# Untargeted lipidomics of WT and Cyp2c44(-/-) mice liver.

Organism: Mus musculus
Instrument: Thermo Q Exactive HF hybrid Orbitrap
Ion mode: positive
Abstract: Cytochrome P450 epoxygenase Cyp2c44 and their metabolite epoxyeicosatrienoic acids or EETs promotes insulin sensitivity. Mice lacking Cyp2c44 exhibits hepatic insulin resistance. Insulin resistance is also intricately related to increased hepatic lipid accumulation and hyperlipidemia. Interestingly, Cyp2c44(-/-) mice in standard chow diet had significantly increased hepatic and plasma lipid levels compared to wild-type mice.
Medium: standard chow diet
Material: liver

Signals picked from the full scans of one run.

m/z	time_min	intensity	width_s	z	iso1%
800.8858	8.29	3.2e6	6	-	-
812.2675	8.29	3.1e6	6	-	-
807.7145	8.29	1.3e6	5	-	-
806.9794	8.30	3.0e6	7	1	46
201.6445	8.32	8.7e6	7	-	-
201.8891	8.32	6.2e6	7	-	-
201.8952	8.32	4.3e6	7	-	-
1545.0699	8.32	2.7e6	4	-	-
689.5602	8.34	9.1e6	4	1	45
738.5085	8.34	8.5e6	4	1	45
1550.1120	8.34	8.2e6	4	1	98
1576.1261	8.34	3.7e6	5	1	104
208.1421	8.34	1.4e6	8	-	-
818.5695	8.36	9.6e6	4	1	48
680.5265	8.36	7.7e6	4	1	47
776.5825	8.36	7.4e6	3	-	-
630.5100	8.36	6.2e6	3	1	46
792.5920	8.36	5.3e6	4	1	54
810.5280	8.36	5.0e6	3	1	50
539.4446	8.36	4.7e6	4	1	45
333.2058	8.36	4.7e6	4	-	-
780.5537	8.36	4.4e6	5	1	48
1520.0691	8.36	2.6e6	4	-	-
489.3925	8.36	2.6e6	4	-	-
283.2054	8.36	2.4e6	3	-	-
826.5940	8.36	2.3e6	5	-	-
269.2260	8.36	2.2e6	4	-	-
315.1954	8.36	2.1e6	4	-	-
565.4625	8.36	1.8e6	3	-	-
666.5313	8.36	1.7e6	6	-	-
538.5544	8.36	1.6e6	4	-	-
828.5532	8.36	1.1e6	7	-	-
214.0893	8.36	9.7e5	4	-	-
590.4797	8.36	9.6e5	10	-	-
285.2210	8.37	5.1e6	4	1	20
1522.0791	8.37	4.1e6	4	1	89
720.5741	8.37	4.0e6	4	-	-
766.5760	8.37	3.7e6	4	1	45
604.4943	8.37	2.7e6	4	-	-
606.5082	8.37	2.3e6	4	1	37
1526.1153	8.37	2.0e6	4	1	77
823.5953	8.37	1.4e6	3	-	-
1538.1140	8.37	1.2e6	5	-	-
778.5412	8.37	1.1e6	4	-	-
808.1461	8.37	9.0e5	9	-	-
202.1410	8.38	2.9e6	11	-	-
783.1630	8.38	2.0e6	4	3	214
202.1471	8.38	2.0e6	10	-	-
783.0035	8.38	1.5e6	4	-	-
202.3928	8.38	1.3e6	5	-	-
202.3985	8.38	9.6e5	7	-	-
391.0255	8.40	1.2e6	4	-	-
782.9600	8.42	3.0e6	4	2	64
928.5933	8.42	2.7e6	5	1	60
790.5752	8.43	9.4e6	4	1	47
706.5390	8.43	8.5e6	4	1	47
1572.0954	8.43	8.5e6	4	1	93
1528.0338	8.43	8.0e6	3	1	102
523.4495	8.43	4.9e6	4	1	46
1496.0654	8.43	3.8e6	4	1	65
767.5327	8.43	3.2e6	5	-	-
267.2103	8.43	2.1e6	4	1	23
203.1791	8.43	1.3e6	6	-	-
554.4789	8.43	9.5e5	6	-	-
1490.1111	8.45	9.6e6	4	1	91
536.1639	8.45	4.6e6	4	1	51
656.5245	8.45	3.3e6	3	1	45
1554.0456	8.45	3.1e6	3	1	103
1578.1427	8.47	4.6e6	4	1	114
759.6550	8.47	3.9e6	8	1	28
300.9933	8.47	2.1e6	8	-	-
1461.1332	8.48	5.0e6	5	1	90
738.6471	8.48	2.8e6	5	1	41
379.0257	8.48	1.8e6	5	2	50
379.2765	8.48	1.8e6	5	-	-
1516.3579	8.48	1.6e6	4	1	101
1516.9031	8.48	1.5e6	5	-	-
1517.3141	8.48	1.2e6	4	-	-
759.9441	8.48	1.0e6	6	-	-
379.0412	8.48	9.7e5	5	-	-
379.2919	8.48	9.2e5	4	-	-
758.7205	8.50	1.2e6	7	-	-
758.6514	8.52	9.0e6	8	-	-
758.6354	8.52	6.5e6	8	1	39
758.1821	8.52	3.2e6	8	2	106
758.4419	8.52	2.3e6	7	1	45
627.5340	8.52	1.6e6	7	1	45
758.9810	8.52	1.5e6	6	1	42
759.6785	8.52	1.5e6	7	1	26
1566.1439	8.53	5.8e6	4	1	92
818.6059	8.53	3.1e6	9	1	41
763.8091	8.53	2.5e6	4	-	-
1423.0757	8.53	1.7e6	4	-	-
887.5651	8.53	1.4e6	7	1	44
1556.0557	8.53	9.8e5	5	-	-
1498.0822	8.55	8.8e6	4	1	100
792.5898	8.55	8.3e6	5	1	49
1530.0446	8.55	3.6e6	5	1	71
1504.0352	8.55	2.9e6	3	-	-
729.5902	8.55	1.7e6	5	-	-
770.5706	8.55	1.2e6	6	-	-
1506.0434	8.56	3.2e6	4	1	87
1555.1503	8.56	3.1e6	7	1	67
880.5908	8.56	2.9e6	4	1	33
633.5287	8.56	2.4e6	9	-	-
1480.0328	8.56	2.2e6	3	1	74
300.9865	8.56	1.8e6	6	-	-
1530.1464	8.56	1.5e6	6	1	113
769.5483	8.56	1.1e6	4	-	-
779.1691	8.56	8.9e5	6	-	-
1574.1115	8.58	7.6e6	4	1	88
778.5389	8.58	6.2e6	4	1	46
752.6087	8.58	3.1e6	5	-	-
828.6643	8.58	2.5e6	5	-	-
840.6048	8.58	2.5e6	5	-	-
774.5451	8.58	2.2e6	4	1	64
829.6566	8.58	1.3e6	4	-	-
841.6189	8.58	1.3e6	5	-	-
1584.1271	8.58	1.2e6	4	-	-
634.5045	8.58	8.8e5	6	-	-
600.4981	8.59	5.4e6	6	1	51
1587.2036	8.59	5.3e6	4	1	93
1580.1593	8.59	4.2e6	5	1	98
820.6231	8.59	3.8e6	6	1	47
208.6526	8.61	9.2e6	5	2	15
208.8969	8.61	6.4e6	5	-	-
208.9033	8.61	4.4e6	5	-	-
580.6022	8.61	1.9e6	5	1	38
285.2210	8.63	9.4e6	4	1	24
1432.0345	8.63	7.8e6	4	1	82
632.5252	8.63	6.8e6	7	-	-
788.5448	8.63	5.0e6	4	1	48
1458.0498	8.63	5.0e6	4	1	79
606.5089	8.63	4.1e6	4	1	43
1488.0989	8.63	3.9e6	4	1	75
862.6291	8.63	3.7e6	7	1	51
550.6275	8.63	3.2e6	4	1	38
1482.0468	8.63	2.9e6	5	1	90
708.5567	8.63	2.5e6	4	1	68
1508.0609	8.63	1.5e6	6	1	113
768.5521	8.64	9.2e6	3	1	41
906.6073	8.64	8.6e6	3	1	54
742.5751	8.64	8.4e6	3	1	45
718.5738	8.64	6.8e6	4	1	47
692.5600	8.64	6.1e6	3	1	52
806.5704	8.64	4.0e6	4	1	52
567.4767	8.64	4.0e6	4	1	46
918.6085	8.64	3.5e6	3	-	-
539.4448	8.64	3.2e6	3	-	-
369.3511	8.64	3.0e6	5	1	32
806.6084	8.64	1.8e6	5	-	-
908.2403	8.64	1.6e6	3	-	-
549.4651	8.64	1.5e6	3	-	-
1514.1163	8.64	1.4e6	3	1	84
585.4865	8.64	1.4e6	3	-	-
576.4987	8.64	1.1e6	7	-	-
557.4564	8.64	1.1e6	6	-	-
644.5249	8.64	1.1e6	3	-	-
910.2401	8.64	1.0e6	3	-	-
574.4827	8.64	9.4e5	4	-	-
1526.1119	8.65	9.1e6	3	1	84
1582.1745	8.65	6.7e6	3	1	91
848.6167	8.65	6.1e6	3	1	61
776.5591	8.65	2.6e6	4	1	53
1569.1633	8.65	2.0e6	3	-	-
337.2732	8.65	8.8e5	2	-	-
202.6522	8.67	8.4e6	3	2	13
202.8968	8.67	5.2e6	3	-	-
202.9029	8.67	4.2e6	3	-	-
818.5686	8.67	3.0e6	3	1	42
1536.1237	8.67	2.6e6	3	1	43
1564.1282	8.67	2.4e6	4	1	116
610.1843	8.67	2.3e6	3	-	-
1562.1372	8.67	2.2e6	3	-	-
1596.1898	8.68	3.8e6	6	1	77
811.0369	8.68	3.2e6	4	-	-
810.1900	8.68	2.6e6	4	3	224
816.3838	8.68	1.1e6	4	-	-
723.5122	8.70	2.9e6	4	-	-
1485.1058	8.70	2.3e6	4	1	51
814.5604	8.70	9.9e5	5	1	38
1469.1318	8.71	2.4e6	3	-	-
582.5089	8.71	2.1e6	7	1	45
818.6063	8.71	1.8e6	4	1	69
760.2137	8.71	1.6e6	4	2	106
761.9806	8.71	9.4e5	3	-	-
1584.0949	8.73	6.4e6	4	1	100
1449.0443	8.73	3.4e6	4	1	82
786.2041	8.75	2.4e6	6	2	107
787.0218	8.75	1.8e6	6	-	-
730.5395	8.75	1.7e6	5	1	50
1528.1251	8.77	3.5e6	7	1	87
1560.0946	8.77	3.2e6	3	1	103
787.7154	8.77	1.2e6	5	-	-
820.6218	8.78	7.8e6	5	1	51
1598.2057	8.78	3.1e6	4	1	53
300.9875	8.78	1.3e6	10	-	-
1453.1210	8.78	1.2e6	4	1	102
1359.0806	8.78	1.0e6	4	-	-
757.6235	8.80	7.0e6	5	1	42
